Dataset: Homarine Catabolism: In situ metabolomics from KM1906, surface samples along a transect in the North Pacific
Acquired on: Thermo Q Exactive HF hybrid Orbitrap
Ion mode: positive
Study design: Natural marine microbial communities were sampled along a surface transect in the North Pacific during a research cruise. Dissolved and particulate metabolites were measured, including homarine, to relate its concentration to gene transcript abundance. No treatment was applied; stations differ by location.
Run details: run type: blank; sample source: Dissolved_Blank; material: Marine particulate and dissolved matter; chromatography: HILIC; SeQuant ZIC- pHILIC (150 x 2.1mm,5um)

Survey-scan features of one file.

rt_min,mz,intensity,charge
9.96,299.067,1.8e4,-
9.96,185.154,1.8e4,-
9.96,360.180,1.7e4,-
9.97,154.050,4.0e4,-
9.97,476.891,1.9e4,-
9.97,278.211,1.5e4,-
9.99,146.081,3.6e4,-
10.00,143.107,1.8e4,-
10.02,183.102,1.8e4,-
10.02,169.086,1.6e4,-
10.02,158.081,1.6e4,-
10.04,297.973,1.7e4,-
10.04,218.139,1.5e4,-
10.04,236.149,1.5e4,-
10.05,211.096,2.1e4,-
10.05,174.998,2.0e4,-
10.05,198.149,1.8e4,-
10.05,368.097,1.8e4,-
10.05,140.143,1.5e4,-
10.05,680.480,1.5e4,-
10.07,230.175,1.5e4,-
10.10,398.913,1.7e4,-
10.10,630.847,1.6e4,-
10.11,182.048,2.3e4,-
10.11,480.862,1.5e4,-
10.11,144.081,1.5e4,-
10.13,180.027,2.9e4,-
10.14,200.128,1.6e4,-
10.14,216.159,1.5e4,-
10.16,158.045,7.3e4,-
10.16,205.068,3.5e4,-
10.16,356.279,2.1e4,-
10.16,246.099,1.9e4,-
10.16,417.846,1.8e4,-
10.16,129.102,1.8e4,-
10.16,367.072,1.7e4,-
10.16,157.097,1.6e4,-
10.16,226.035,1.5e4,-
10.19,155.118,1.8e4,-
10.19,130.134,1.6e4,-
10.19,222.950,1.6e4,-
10.19,486.019,1.4e4,-
10.22,120.085,2.2e4,-
10.22,105.068,1.9e4,-
10.22,456.883,1.8e4,-
10.22,123.081,1.5e4,-
10.22,211.169,1.5e4,-
10.24,141.954,3.8e4,-
10.24,115.087,1.9e4,-
10.24,272.142,1.5e4,-
10.25,498.796,1.6e4,-
10.27,336.326,7.3e4,-
10.27,77.039,2.9e4,-
10.27,288.289,2.2e4,-
10.27,343.154,2.0e4,-
10.27,142.996,1.6e4,-
10.27,246.242,1.6e4,-
10.27,332.185,1.5e4,-
10.29,160.982,3.4e4,-
10.29,129.066,1.8e4,-
10.30,122.085,1.8e4,-
10.30,185.117,1.7e4,-
10.30,202.143,1.5e4,-
10.32,196.975,2.5e4,-
10.32,174.993,2.4e4,-
10.32,245.020,2.2e4,-
10.32,266.180,1.4e4,-
10.33,97.017,7.5e4,-
10.33,186.196,1.7e4,-
10.33,430.024,1.5e4,-
10.35,120.066,2.4e4,-
10.35,118.998,1.8e4,-
10.35,130.123,1.5e4,-
10.37,124.100,1.5e4,-
10.37,134.081,1.5e4,-
10.38,267.002,2.9e4,-
10.38,223.038,1.8e4,-
10.38,165.095,1.7e4,-
10.38,160.097,1.4e4,-
10.40,436.342,1.6e4,-
10.40,73.065,1.5e4,-
10.40,242.223,1.5e4,-
10.41,164.981,1.8e4,-
10.41,203.956,1.7e4,-
10.41,192.138,1.6e4,-
10.43,173.128,1.9e4,-
10.43,356.279,1.5e4,-
10.45,254.004,3.7e4,-
10.45,129.091,1.7e4,-
10.45,304.899,1.6e4,-
10.45,242.085,1.5e4,-
10.46,420.332,1.8e4,-
10.46,241.003,1.6e4,-
10.48,127.050,1.5e4,-
10.49,188.128,1.8e4,-
10.51,158.081,1.6e4,-
10.52,106.052,1.8e4,-
10.52,155.118,1.6e4,-
10.52,121.029,1.5e4,-
10.55,384.358,2.0e4,-
10.55,294.877,2.0e4,-
10.55,151.097,1.9e4,-
10.55,89.060,1.6e4,-
10.55,249.185,1.4e4,-
10.57,60.058,5.7e4,-
10.57,280.163,1.5e4,-
10.57,157.170,1.5e4,-
10.59,147.074,2.5e4,-
10.59,356.279,1.6e4,-
10.59,173.005,1.6e4,-
10.59,160.181,1.5e4,-
10.60,132.043,3.8e4,-
10.60,385.099,2.3e4,-
10.60,140.021,1.5e4,-
10.62,171.073,4.2e4,-
10.62,215.037,3.2e4,-
10.62,154.025,2.2e4,-
10.62,73.040,2.1e4,-
10.62,137.082,2.0e4,-
10.62,189.985,2.0e4,-
10.62,176.007,1.6e4,-
10.62,447.979,1.5e4,-
10.63,96.056,5.6e4,-
10.63,85.051,5.6e4,-
10.63,214.003,5.2e4,-
10.63,120.056,5.1e4,-
10.63,69.045,4.3e4,-
10.63,113.046,3.0e4,-
10.63,107.061,2.8e4,-
10.63,97.051,2.4e4,-
10.63,86.097,2.2e4,-
10.63,325.033,2.2e4,-
10.63,303.051,1.8e4,-
10.63,212.165,1.6e4,-
10.65,129.041,3.1e4,-
10.65,193.056,2.6e4,-
10.65,529.927,2.2e4,-
10.65,183.102,1.8e4,-
10.65,122.060,1.8e4,-
10.65,124.051,1.7e4,-
10.65,136.076,1.7e4,-
10.65,72.045,1.7e4,-
10.66,104.107,5.0e4,-
10.66,106.051,2.0e4,-
10.66,144.081,1.8e4,-
10.66,216.159,1.6e4,-
10.68,77.039,3.1e4,-
10.68,131.050,2.1e4,-
10.68,84.081,1.6e4,-
10.68,155.043,1.5e4,-
10.69,70.041,1.7e4,-
10.69,607.905,1.5e4,-
10.71,252.144,2.9e4,-
10.71,357.098,2.1e4,-
10.71,124.039,2.1e4,-
10.71,360.324,2.0e4,-
10.71,340.348,1.7e4,-
10.71,146.092,1.7e4,-
10.73,176.139,2.1e4,-
10.73,369.958,2.0e4,-
10.73,66.034,1.7e4,-
10.73,227.266,1.7e4,-
10.73,188.128,1.7e4,-
10.73,126.091,1.7e4,-
10.73,73.065,1.6e4,-
10.73,127.112,1.6e4,-
10.73,84.045,1.5e4,-
10.74,151.097,1.9e4,-
10.74,279.975,1.9e4,-
10.74,140.143,1.7e4,-
10.74,202.144,1.5e4,-
10.76,178.986,1.6e4,-
10.76,452.881,1.5e4,-
10.77,73.085,1.9e4,-
10.77,272.143,1.8e4,-
10.77,216.066,1.7e4,-
10.77,158.096,1.6e4,-
10.77,246.099,1.5e4,-
10.79,139.075,1.9e4,-
10.79,109.065,1.8e4,-
10.79,360.180,1.7e4,-
10.80,480.862,1.6e4,-
10.80,81.070,1.5e4,-
10.82,60.058,5.7e4,-
10.82,252.046,1.6e4,-
10.82,159.065,1.6e4,-
10.83,234.040,1.8e4,-
10.83,155.118,1.8e4,-
10.83,378.905,1.5e4,-
10.85,111.069,5.6e4,-
10.85,338.870,4.9e4,-
10.85,556.842,3.6e4,-
10.87,109.076,1.9e4,-
10.87,422.869,1.7e4,-
10.87,88.022,1.5e4,-
10.88,156.077,3.8e4,-
10.88,183.160,2.9e4,-
10.88,417.847,1.5e4,-
10.88,158.077,1.5e4,-
10.90,90.055,4.3e4,-
10.90,129.077,2.3e4,-
10.90,137.038,2.0e4,-
10.90,101.079,1.8e4,-
10.90,110.060,1.6e4,-
10.90,186.149,1.5e4,-
10.91,234.134,1.8e4,-
10.91,480.863,1.8e4,-
10.91,120.066,1.7e4,-
10.91,87.064,1.5e4,-
10.91,152.128,1.5e4,-
10.94,218.045,7.9e4,-
10.94,316.188,4.2e4,-
10.94,381.297,1.8e4,-
10.94,202.180,1.7e4,-
10.94,122.027,1.7e4,-
10.94,193.002,1.6e4,-
10.94,116.082,1.5e4,-
10.94,249.185,1.4e4,-
10.96,89.060,1.5e4,-
10.97,420.332,1.9e4,-
10.97,227.201,1.7e4,-
10.99,73.077,5.0e4,-
11.01,217.004,1.9e4,-
11.01,133.061,1.6e4,-
11.02,169.086,1.6e4,-
11.04,175.054,1.5e4,-
11.04,553.870,1.5e4,-
11.04,117.139,1.5e4,-
11.05,132.077,5.4e4,-
11.05,476.814,2.2e4,-
11.05,129.066,2.0e4,-
11.05,652.830,1.4e4,-
11.07,335.978,5.1e4,-
11.07,252.025,2.0e4,-
11.07,368.098,1.9e4,-
11.07,186.953,1.8e4,-
11.07,369.135,1.8e4,-
11.07,140.021,1.7e4,-
11.07,547.916,1.6e4,-
11.09,161.009,2.7e4,-
11.09,124.051,1.6e4,-
11.10,73.065,2.2e4,-
11.10,274.894,1.7e4,-
11.10,418.844,1.5e4,-
11.12,63.064,2.9e4,-
11.12,147.080,1.6e4,-
11.12,106.053,1.5e4,-
11.13,475.893,3.5e4,-
11.13,473.897,2.5e4,-
11.13,185.117,2.1e4,-
11.13,314.147,1.8e4,-
11.13,157.122,1.5e4,-
11.15,60.058,5.3e4,-
11.15,574.853,2.0e4,-
11.15,536.781,1.8e4,-
11.15,430.886,1.8e4,-
11.16,194.045,6.3e4,-
11.16,238.986,2.2e4,-
11.16,159.076,1.5e4,-
11.16,210.196,1.5e4,-
11.18,210.998,9.0e4,-
11.18,477.869,2.3e4,-
11.18,116.002,1.9e4,-
11.18,188.128,1.7e4,-
11.18,166.064,1.6e4,-
11.18,360.180,1.6e4,-
11.18,174.113,1.5e4,-
11.18,115.050,1.5e4,-
11.20,139.027,5.4e4,-
11.20,352.909,4.6e4,-
11.20,476.891,2.0e4,-
11.20,167.034,1.9e4,-
11.20,212.033,1.7e4,-
11.20,313.984,1.6e4,-
11.20,557.842,1.5e4,-
11.21,232.980,2.5e4,-
11.21,381.880,2.0e4,-
11.21,216.123,1.7e4,-
11.21,164.981,1.6e4,-
11.21,360.324,1.6e4,-
11.21,288.289,1.6e4,-
11.21,553.870,1.5e4,-
11.21,216.159,1.5e4,-
11.23,185.154,1.5e4,-
11.24,460.854,1.7e4,-
11.24,209.154,1.5e4,-
11.26,170.154,1.5e4,-
11.28,436.343,1.6e4,-
11.29,110.060,1.6e4,-
11.32,92.071,1.7e4,-
11.34,212.212,1.4e4,-
11.35,634.966,3.2e4,1
11.37,530.992,5.1e4,-
11.37,564.143,1.8e4,-
11.37,318.896,1.7e4,-
11.40,705.104,4.0e4,-
11.40,510.011,1.9e4,-
11.40,124.040,1.5e4,-
11.40,180.102,1.5e4,-
11.42,433.032,2.3e4,-
11.43,727.086,3.0e4,-
11.43,374.040,2.8e4,-
11.43,765.070,2.5e4,-
11.43,416.051,2.0e4,-
11.43,771.049,1.6e4,-
11.43,66.035,1.6e4,-
11.45,749.067,1.6e4,-
11.46,109.065,1.9e4,-
11.46,391.011,1.9e4,-
11.46,712.943,1.6e4,-
11.48,432.035,7.5e4,-
11.48,509.011,7.0e4,-
11.48,454.017,5.9e4,-
11.48,60.058,4.6e4,-
11.48,419.001,4.5e4,-
11.48,182.045,2.6e4,-
11.48,430.996,2.3e4,-
11.48,168.029,1.8e4,-
11.48,227.264,1.8e4,-
11.48,198.149,1.7e4,-
11.48,100.040,1.7e4,-
11.48,164.981,1.5e4,-
11.49,556.989,3.2e4,-
11.49,570.985,2.9e4,-
11.49,648.962,2.5e4,-
11.49,93.070,1.9e4,-
11.51,274.932,2.7e4,-
11.51,476.000,1.7e4,-
11.51,158.118,1.6e4,-
11.51,288.290,1.6e4,-
11.51,145.097,1.5e4,-
11.51,157.170,1.5e4,-
11.51,175.054,1.5e4,-
11.54,149.117,1.8e4,-
11.56,99.056,7.3e4,-
11.56,236.073,6.9e4,-
11.56,120.056,5.7e4,-
11.56,77.039,3.7e4,-
11.56,113.046,3.7e4,-
11.56,357.880,3.5e4,-
11.56,107.061,3.4e4,-
11.56,86.097,2.4e4,-
11.56,97.051,2.3e4,-
11.56,106.066,2.1e4,-
11.56,122.060,2.1e4,-
11.56,140.037,2.1e4,-
11.56,166.050,2.0e4,-
11.56,251.985,1.8e4,-
11.56,135.067,1.7e4,-
11.56,242.223,1.5e4,-
11.56,73.085,1.5e4,-
11.56,103.051,1.5e4,-
11.57,97.040,7.3e4,-
11.57,96.056,6.3e4,-
11.57,85.051,5.9e4,-
11.57,137.057,4.0e4,-
11.57,117.066,4.0e4,-
11.57,123.055,3.7e4,-
11.57,382.130,3.3e4,-
11.57,277.098,3.0e4,-
11.57,73.040,2.3e4,-
11.57,70.041,2.1e4,-
11.57,124.051,2.0e4,-
11.57,210.196,1.9e4,-
11.57,261.143,1.6e4,-
11.59,60.058,5.6e4,-
11.59,144.081,2.4e4,-
11.59,136.062,1.9e4,-
11.59,185.117,1.6e4,-
11.60,360.324,1.6e4,-
11.62,69.045,3.7e4,-
11.63,272.143,2.0e4,-
11.63,340.348,1.6e4,-
11.63,553.871,1.4e4,-
11.65,106.050,4.1e4,-
11.65,211.097,1.8e4,-
11.65,160.181,1.5e4,-
11.65,213.185,1.5e4,-
11.67,366.109,2.7e4,-
11.67,128.107,1.7e4,-
11.67,547.916,1.7e4,-
11.67,369.135,1.7e4,-
11.68,191.074,2.9e4,-
11.68,109.065,2.0e4,-
11.68,383.877,1.8e4,-
11.68,332.186,1.8e4,-
11.68,498.796,1.7e4,-
11.70,107.967,3.7e4,-
11.70,417.847,2.6e4,-
11.70,183.040,2.3e4,-
11.70,183.102,2.1e4,-
11.70,158.118,1.7e4,-
11.70,476.814,1.6e4,-
11.70,152.128,1.5e4,-
11.70,216.159,1.5e4,-
11.70,232.113,1.4e4,-
11.71,101.108,4.0e4,-
11.71,360.150,2.5e4,-
11.71,130.134,1.8e4,-
11.71,112.095,1.6e4,-
